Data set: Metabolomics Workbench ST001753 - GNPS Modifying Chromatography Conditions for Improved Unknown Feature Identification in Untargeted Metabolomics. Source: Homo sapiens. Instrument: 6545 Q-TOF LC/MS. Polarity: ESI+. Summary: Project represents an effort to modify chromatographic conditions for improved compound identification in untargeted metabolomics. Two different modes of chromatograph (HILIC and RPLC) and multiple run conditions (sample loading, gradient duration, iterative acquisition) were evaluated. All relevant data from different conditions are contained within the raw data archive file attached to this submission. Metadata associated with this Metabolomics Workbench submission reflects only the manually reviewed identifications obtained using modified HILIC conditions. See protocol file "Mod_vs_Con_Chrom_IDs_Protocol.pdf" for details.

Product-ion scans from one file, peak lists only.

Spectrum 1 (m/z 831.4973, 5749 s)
184.072 [100], 831.496 [93], 283.018 [54], 185.076 [29], 549.483 [9], 186.075 [7], 60.081 [5], 57.070 [4], 109.101 [4], 355.067 [4], 500.814 [3], 98.983 [3], 773.510 [3], 505.353 [3], 193.020 [3], 284.019 [3], 100.110 [3], 571.466 [3]

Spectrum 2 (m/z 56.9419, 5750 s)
56.943 [100], 41.040 [9]

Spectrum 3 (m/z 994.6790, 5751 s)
926.693 [100], 994.683 [23], 927.697 [17], 46.065 [7], 95.048 [4], 668.592 [4], 868.648 [4], 949.610 [4], 146.980 [3], 74.095 [3], 668.456 [3], 128.069 [3], 139.111 [3], 281.006 [3], 609.521 [2], 721.648 [2], 603.542 [2], 929.379 [2]

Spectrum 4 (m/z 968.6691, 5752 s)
900.679 [100], 968.677 [22], 901.683 [20], 229.151 [7], 950.841 [7], 776.168 [7], 638.474 [6], 878.189 [6], 537.215 [5], 101.115 [5], 950.790 [5], 922.068 [5], 842.189 [5], 201.160 [4], 950.629 [4], 100.112 [4], 841.602 [4], 88.111 [4]

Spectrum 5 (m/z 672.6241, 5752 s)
672.623 [100], 46.065 [8], 335.062 [6], 305.242 [6], 177.108 [5], 505.845 [5], 291.264 [4], 69.032 [4], 656.774 [3], 431.323 [3], 623.716 [3], 187.147 [3], 184.076 [2], 570.332 [1], 595.325 [1], 587.544 [1], 607.503 [1], 591.664 [1]

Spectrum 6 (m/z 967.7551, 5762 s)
967.750 [100], 900.683 [31], 74.098 [26], 100.110 [20], 237.126 [14], 822.643 [11], 358.317 [9], 841.594 [9], 948.507 [8], 901.723 [8], 46.065 [8], 764.765 [7], 121.098 [6], 570.458 [6], 438.927 [6], 545.454 [6], 686.504 [6], 682.429 [5]

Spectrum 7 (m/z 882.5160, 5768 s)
882.516 [100], 283.017 [25], 622.487 [14], 847.676 [7], 623.504 [6], 284.022 [6], 547.471 [5], 184.073 [5], 521.458 [4], 567.444 [3], 599.501 [2], 600.500 [2], 109.101 [2], 283.202 [2], 285.022 [2], 173.149 [2], 519.435 [2], 159.119 [2]

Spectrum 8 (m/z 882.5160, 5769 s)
882.515 [100], 283.019 [29], 622.486 [8], 521.459 [6], 284.021 [6], 547.473 [5], 847.683 [4], 184.074 [4], 623.493 [3], 600.513 [3], 621.472 [2], 291.211 [2], 187.147 [2], 283.203 [2], 314.277 [2], 86.095 [2], 201.147 [2], 185.073 [2]

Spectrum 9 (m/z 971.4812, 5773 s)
903.493 [100], 971.481 [63], 904.497 [24], 903.705 [18], 86.098 [11], 286.992 [11], 549.405 [8], 577.507 [7], 338.275 [6], 699.693 [6], 733.550 [6], 639.263 [5], 556.198 [5], 102.129 [5], 81.070 [4], 308.964 [4], 925.463 [4], 60.081 [4]

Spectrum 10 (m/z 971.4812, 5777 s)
903.493 [100], 971.483 [100], 903.702 [58], 904.498 [28], 904.710 [10], 902.678 [9], 639.508 [9], 904.104 [9], 925.487 [8], 621.490 [8], 909.815 [8], 844.623 [7], 324.999 [7], 286.985 [7], 576.494 [6], 86.102 [6], 444.884 [6], 731.304 [6]

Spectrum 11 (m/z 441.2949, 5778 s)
441.297 [100], 90.976 [16], 43.056 [12], 95.082 [7], 367.793 [6], 226.946 [6], 271.201 [5], 279.229 [5], 236.904 [4], 366.850 [4], 333.310 [4], 270.853 [3], 412.284 [3], 237.903 [3], 303.815 [2], 315.150 [2], 310.101 [2], 230.794 [2]

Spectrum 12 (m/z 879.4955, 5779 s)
879.496 [100], 184.073 [87], 286.989 [12], 550.492 [9], 505.385 [4], 587.461 [4], 185.078 [4], 46.065 [4], 654.752 [3], 480.379 [3], 744.606 [3], 549.483 [3], 862.947 [3], 588.464 [2], 506.385 [2], 625.417 [2], 69.069 [2], 467.370 [2]

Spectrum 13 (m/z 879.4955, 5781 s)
879.495 [100], 184.072 [68], 286.990 [16], 550.483 [5], 599.425 [4], 549.492 [3], 651.452 [3], 185.074 [2], 798.886 [2], 45.057 [2], 46.067 [2], 303.227 [2], 268.979 [2], 505.388 [2], 575.503 [2], 159.114 [2], 630.018 [2], 461.202 [1]

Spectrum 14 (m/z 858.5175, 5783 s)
858.518 [100], 283.017 [35], 599.500 [17], 284.019 [10], 823.680 [9], 576.502 [6], 521.455 [5], 313.271 [5], 369.351 [4], 567.435 [4], 285.217 [4], 549.487 [4], 598.489 [4], 184.070 [3], 597.484 [3], 339.289 [3], 259.204 [3], 595.462 [3]

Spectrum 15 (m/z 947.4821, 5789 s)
879.495 [100], 947.483 [98], 880.492 [16], 274.900 [16], 104.104 [14], 308.972 [10], 100.114 [10], 101.116 [8], 903.484 [7], 318.248 [7], 577.513 [7], 142.985 [7], 779.591 [7], 552.366 [6], 573.495 [5], 772.028 [5], 811.642 [5], 322.995 [5]

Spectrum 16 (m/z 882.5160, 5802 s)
882.515 [100], 283.018 [25], 622.491 [16], 184.075 [5], 623.487 [5], 284.021 [4], 599.491 [4], 621.489 [4], 600.505 [4], 847.687 [3], 185.075 [2], 181.100 [2], 273.182 [2], 547.464 [2], 859.665 [2], 817.585 [2], 137.130 [2], 287.140 [2]

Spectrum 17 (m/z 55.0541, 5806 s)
54.938 [100], 53.939 [44], 55.072 [21], 54.968 [4]

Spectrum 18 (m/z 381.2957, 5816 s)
381.300 [100], 121.099 [54], 95.084 [54], 333.047 [48], 111.078 [45], 203.867 [33], 295.053 [31], 274.237 [30], 147.078 [27], 363.310 [13], 364.206 [4]

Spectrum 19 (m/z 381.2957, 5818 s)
381.296 [100], 199.873 [27], 181.097 [25], 87.046 [22], 173.095 [18], 181.081 [18], 239.127 [17], 169.097 [15], 46.066 [14], 321.202 [14], 180.975 [11], 147.079 [11], 289.025 [9], 228.796 [7], 292.121 [6], 288.140 [5]

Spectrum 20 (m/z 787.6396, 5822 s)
184.073 [100], 46.065 [30], 531.393 [14], 487.260 [8], 187.077 [7], 769.647 [6], 226.949 [5], 599.491 [5], 311.230 [5], 575.472 [4], 185.077 [3], 694.992 [3], 617.452 [3], 67.057 [3], 321.242 [3], 720.563 [3], 401.274 [2], 776.751 [2]

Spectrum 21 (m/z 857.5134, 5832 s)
857.510 [100], 184.072 [56], 283.018 [38], 597.483 [7], 575.504 [7], 95.085 [4], 59.061 [3], 86.096 [3], 175.147 [3], 557.413 [3], 60.081 [2], 560.432 [2], 612.462 [2], 561.453 [2], 93.069 [2], 263.234 [2], 598.478 [2], 185.070 [2]

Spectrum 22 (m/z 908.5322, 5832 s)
908.532 [100], 283.018 [28], 184.073 [16], 648.503 [8], 284.024 [6], 873.693 [4], 547.473 [4], 185.075 [4], 626.523 [3], 647.499 [3], 107.087 [3], 285.235 [2], 599.487 [2], 138.135 [2], 174.134 [2], 697.637 [2], 601.517 [2], 119.083 [2]

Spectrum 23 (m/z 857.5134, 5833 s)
857.512 [100], 184.072 [64], 283.017 [38], 86.097 [7], 559.428 [5], 185.076 [4], 575.506 [4], 598.481 [4], 597.490 [3], 81.071 [2], 575.420 [2], 350.241 [2], 109.103 [2], 80.972 [2], 520.443 [2], 278.212 [2], 252.195 [1], 276.203 [1]

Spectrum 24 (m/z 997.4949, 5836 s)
929.506 [100], 929.709 [79], 997.502 [62], 930.491 [25], 930.520 [25], 995.646 [13], 302.123 [12], 951.009 [12], 278.894 [11], 870.643 [11], 929.606 [11], 928.705 [9], 100.110 [8], 665.513 [8], 46.066 [7], 952.239 [7], 902.733 [6], 951.494 [6]

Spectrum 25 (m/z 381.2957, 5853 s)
185.132 [100], 381.291 [43], 321.184 [39], 308.252 [34], 105.034 [32], 156.890 [32], 187.110 [28], 363.299 [20], 378.129 [16], 136.036 [14], 173.091 [13], 255.053 [11], 177.092 [11], 335.120 [10], 195.110 [8], 100.111 [7], 185.174 [5], 211.221 [5]

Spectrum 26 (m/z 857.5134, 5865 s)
857.510 [100], 283.019 [58], 184.073 [33], 575.505 [8], 396.380 [6], 834.464 [6], 597.479 [6], 391.290 [6], 562.332 [5], 824.223 [5], 284.017 [4], 561.451 [4], 849.510 [4], 86.098 [3], 722.731 [3], 824.040 [3], 514.894 [2], 818.517 [2]

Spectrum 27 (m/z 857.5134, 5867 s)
857.513 [100], 184.072 [71], 283.017 [53], 597.484 [13], 151.112 [9], 124.998 [7], 597.434 [7], 58.960 [6], 265.012 [6], 82.944 [5], 203.050 [5], 806.714 [5], 561.455 [5], 849.500 [5], 535.462 [4], 121.100 [4], 563.461 [4], 841.682 [3]

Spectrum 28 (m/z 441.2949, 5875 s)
441.292 [100], 90.976 [31], 315.153 [13], 367.799 [12], 89.060 [8], 171.010 [7], 304.978 [7], 158.965 [6], 408.787 [5], 358.215 [5], 279.815 [5], 373.102 [4], 320.811 [4], 320.787 [3], 409.305 [3], 215.172 [2], 320.828 [2], 123.115 [1]

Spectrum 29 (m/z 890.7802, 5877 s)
46.066 [100], 890.779 [9], 261.219 [5], 100.112 [5], 613.482 [4], 855.732 [4], 86.096 [4], 67.056 [4], 611.460 [4], 317.203 [3], 415.222 [3], 609.447 [3], 873.698 [3], 572.471 [3], 571.474 [3], 546.457 [2], 586.443 [2], 578.527 [2]

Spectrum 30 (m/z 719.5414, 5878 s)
719.538 [100], 161.130 [22], 369.347 [13], 46.065 [12], 189.162 [12], 254.878 [8], 597.652 [7], 251.123 [7], 283.239 [4], 285.251 [4], 438.214 [4], 529.338 [3], 651.461 [3], 632.920 [3], 440.384 [3], 683.660 [2], 330.272 [2], 687.395 [1]

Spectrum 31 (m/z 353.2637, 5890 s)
72.082 [100], 174.131 [14], 120.087 [14], 160.072 [13], 125.093 [13], 239.127 [8], 276.236 [8], 308.265 [6], 270.121 [6], 111.116 [5], 74.096 [4], 353.259 [3], 80.947 [3], 343.098 [3]

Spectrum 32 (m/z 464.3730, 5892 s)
46.065 [100], 297.058 [12], 413.849 [11], 278.814 [11], 113.059 [9], 367.795 [8], 340.840 [8], 168.866 [7], 337.825 [6], 64.979 [6], 399.861 [6], 339.806 [5], 82.943 [5], 339.839 [5], 329.027 [4], 323.839 [2]

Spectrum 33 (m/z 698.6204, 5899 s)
369.352 [100], 370.349 [19], 145.101 [13], 467.407 [11], 83.084 [8], 147.114 [7], 181.117 [6], 667.147 [6], 225.181 [5], 233.232 [4], 439.376 [4], 217.192 [4], 135.116 [4], 243.203 [4], 663.563 [4], 369.841 [4], 549.459 [3], 441.297 [3]

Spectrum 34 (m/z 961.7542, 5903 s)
961.742 [100], 926.730 [15], 600.506 [11], 74.097 [8], 599.499 [8], 621.477 [5], 646.481 [4], 647.505 [4], 626.516 [4], 645.473 [4], 601.510 [4], 893.516 [4], 175.145 [4], 624.512 [4], 46.067 [4], 399.244 [4], 137.134 [3], 927.736 [3]

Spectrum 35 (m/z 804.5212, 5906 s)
804.527 [100], 206.016 [46], 621.480 [44], 719.456 [43], 745.471 [19], 100.110 [12], 599.492 [12], 314.269 [7], 120.965 [7], 146.977 [7], 545.441 [6], 287.276 [6], 159.116 [6], 87.098 [6], 765.701 [5], 135.090 [5], 549.485 [4], 86.098 [4]

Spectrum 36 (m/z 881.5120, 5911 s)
881.510 [100], 286.989 [11], 184.071 [5], 338.257 [2], 83.087 [2], 226.946 [2], 621.487 [1], 796.589 [1], 577.521 [1], 287.994 [1], 375.246 [1], 287.162 [1], 625.273 [1], 93.071 [1], 821.439 [1], 625.431 [1], 274.184 [1], 813.500 [1]

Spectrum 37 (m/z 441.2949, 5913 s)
441.295 [100], 90.976 [15], 367.800 [12], 173.100 [10], 315.157 [8], 158.960 [8], 316.158 [6], 395.010 [4], 64.977 [4], 308.305 [3], 364.877 [3], 175.098 [2], 285.913 [2], 232.982 [2], 332.818 [1], 359.186 [1], 316.195 [1], 158.993 [1]

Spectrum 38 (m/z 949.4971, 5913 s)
881.508 [100], 949.497 [97], 60.082 [21], 60.057 [16], 882.508 [14], 286.990 [12], 308.975 [9], 813.230 [6], 737.156 [5], 901.698 [5], 614.519 [5], 305.190 [4], 46.063 [4], 900.706 [4], 903.491 [3], 577.509 [3], 884.880 [3], 867.967 [3]

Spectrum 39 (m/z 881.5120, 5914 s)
881.512 [100], 286.988 [14], 184.071 [3], 151.110 [2], 174.953 [2], 625.260 [1], 847.535 [1], 185.076 [1], 812.451 [1], 624.490 [1], 67.055 [1], 597.483 [1], 625.442 [1], 345.030 [1], 828.725 [1], 571.068 [1], 676.946 [1], 271.167 [1]

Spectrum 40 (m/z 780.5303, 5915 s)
206.018 [100], 597.485 [64], 721.468 [41], 120.965 [22], 100.110 [19], 695.456 [15], 575.497 [14], 602.782 [11], 184.073 [11], 598.477 [10], 722.458 [9], 188.008 [9], 147.115 [7], 97.062 [7], 602.507 [6], 369.347 [6], 370.351 [6], 481.388 [5]

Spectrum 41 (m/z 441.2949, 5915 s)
441.295 [100], 90.976 [11], 156.985 [8], 172.857 [7], 319.791 [4], 315.155 [3], 396.191 [3], 323.795 [3], 220.928 [2], 227.947 [2], 397.056 [2], 246.927 [2], 159.158 [1], 367.798 [1], 274.804 [1], 397.091 [1]

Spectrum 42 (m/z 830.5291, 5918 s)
830.530 [100], 206.018 [78], 745.471 [26], 184.069 [16], 647.500 [15], 226.951 [14], 100.112 [10], 648.502 [8], 247.244 [5], 605.554 [5], 601.500 [5], 813.650 [4], 120.966 [4], 124.933 [4], 625.525 [3], 353.024 [3], 664.512 [3], 246.226 [3]

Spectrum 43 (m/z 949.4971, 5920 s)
949.497 [100], 881.512 [75], 882.511 [16], 60.082 [12], 317.249 [11], 286.980 [9], 110.102 [9], 588.502 [7], 534.366 [7], 393.325 [7], 308.971 [6], 395.305 [6], 46.065 [6], 277.190 [5], 177.106 [5], 915.741 [5], 422.886 [5], 572.469 [4]

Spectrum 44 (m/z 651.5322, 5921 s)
651.529 [100], 97.101 [17], 93.068 [16], 117.072 [11], 175.146 [9], 249.193 [8], 107.085 [7], 267.264 [7], 95.083 [7], 142.074 [6], 119.084 [6], 157.158 [6], 383.260 [6], 575.084 [5], 67.053 [5], 174.134 [5], 149.130 [5], 517.256 [4]

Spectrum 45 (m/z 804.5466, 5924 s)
573.480 [100], 804.537 [100], 206.015 [80], 745.464 [76], 601.515 [63], 60.080 [37], 621.477 [36], 372.136 [30], 719.435 [30], 694.466 [25], 721.693 [23], 404.135 [21], 789.038 [21], 548.458 [20], 369.351 [17], 599.493 [16], 794.520 [15], 377.167 [14]

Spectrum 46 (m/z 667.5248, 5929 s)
667.525 [100], 299.183 [12], 369.348 [8], 600.860 [5], 582.865 [5], 529.244 [4], 383.262 [3], 410.831 [2], 147.115 [1], 515.495 [1], 173.146 [1]

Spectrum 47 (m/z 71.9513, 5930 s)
71.952 [100], 42.035 [96], 44.050 [73], 70.065 [52], 56.049 [44], 57.081 [17]

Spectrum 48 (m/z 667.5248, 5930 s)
667.529 [100], 243.004 [12], 261.068 [11], 283.260 [8], 383.341 [5], 463.913 [5], 229.049 [4], 457.935 [4], 439.887 [4], 321.308 [3], 409.349 [3], 305.902 [2], 485.797 [2], 261.106 [1]

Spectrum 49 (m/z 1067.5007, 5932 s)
1067.496 [100], 931.527 [98], 999.513 [47], 376.959 [38], 932.533 [34], 667.521 [24], 1021.480 [20], 996.856 [18], 708.939 [17], 663.185 [14], 88.113 [12], 1003.537 [12], 292.957 [10], 687.234 [10], 755.224 [9], 668.538 [9], 931.839 [8], 932.200 [7]

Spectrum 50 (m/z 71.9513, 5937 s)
71.952 [100], 44.050 [61], 42.034 [47], 57.057 [43], 55.054 [25], 55.937 [2], 44.075 [2], 57.080 [2]

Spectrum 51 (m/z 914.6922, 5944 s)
879.738 [100], 914.688 [98], 599.502 [46], 597.483 [20], 46.066 [17], 880.744 [12], 601.516 [8], 261.219 [5], 337.273 [5], 67.054 [5], 577.506 [5], 178.175 [4], 617.513 [4], 627.528 [4], 589.462 [4], 259.206 [4], 600.507 [4], 136.120 [3]

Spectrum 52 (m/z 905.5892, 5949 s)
628.537 [100], 627.531 [20], 629.540 [16], 870.720 [16], 341.304 [9], 293.193 [8], 184.072 [7], 632.488 [6], 576.495 [5], 551.510 [5], 315.254 [5], 55.054 [4], 604.488 [4], 305.183 [4], 437.319 [4], 549.487 [4], 499.374 [3], 589.520 [3]

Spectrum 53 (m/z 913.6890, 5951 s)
913.690 [100], 878.729 [35], 879.741 [16], 259.206 [12], 576.501 [10], 46.066 [8], 575.502 [8], 597.485 [7], 601.521 [6], 599.502 [5], 602.519 [5], 315.194 [5], 860.710 [4], 241.196 [3], 596.476 [3], 633.441 [3], 260.210 [3], 285.221 [3]

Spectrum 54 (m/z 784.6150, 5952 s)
184.072 [100], 86.059 [31], 439.381 [19], 57.071 [14], 71.087 [11], 181.099 [10], 437.371 [9], 602.525 [9], 106.088 [7], 201.164 [7], 750.357 [7], 601.517 [6], 83.084 [6], 186.073 [6], 311.236 [6], 155.140 [5], 199.148 [5], 225.165 [5]

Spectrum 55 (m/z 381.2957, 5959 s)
381.298 [100], 90.977 [97], 135.114 [88], 147.079 [69], 55.054 [64], 276.797 [54], 233.151 [52], 215.172 [52], 71.084 [48], 187.151 [47], 234.929 [36], 99.044 [35], 257.218 [33], 109.103 [23], 64.978 [19], 219.208 [17], 331.259 [14], 306.804 [13]

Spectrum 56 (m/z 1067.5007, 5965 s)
931.523 [100], 1067.503 [94], 999.513 [45], 1021.492 [33], 376.958 [27], 932.515 [18], 645.533 [16], 643.529 [15], 776.933 [13], 286.982 [13], 591.811 [12], 981.349 [12], 512.928 [11], 1034.967 [9], 1000.511 [8], 798.894 [8], 733.711 [8], 171.907 [7]

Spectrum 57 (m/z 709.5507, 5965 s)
709.552 [100], 46.066 [55], 437.360 [42], 411.352 [37], 465.392 [31], 549.488 [27], 439.379 [21], 523.467 [21], 493.423 [19], 409.327 [14], 121.099 [13], 183.176 [11], 296.115 [11], 664.441 [9], 341.253 [6], 521.452 [6], 551.327 [6], 341.206 [5]

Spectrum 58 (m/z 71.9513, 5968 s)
44.050 [100], 42.035 [20], 70.061 [9], 57.058 [5], 71.951 [4]

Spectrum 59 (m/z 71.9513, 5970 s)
71.952 [100], 44.049 [79], 42.034 [38], 56.050 [26], 44.198 [4], 70.063 [4], 57.240 [4], 44.075 [2]

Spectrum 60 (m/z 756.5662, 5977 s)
269.226 [100], 184.073 [89], 620.779 [56], 389.265 [52], 83.086 [35], 369.347 [34], 389.288 [29], 364.252 [29], 383.151 [23], 453.271 [22], 362.920 [22], 650.424 [19], 744.463 [17], 689.562 [10], 697.471 [8], 382.291 [6], 389.354 [3]
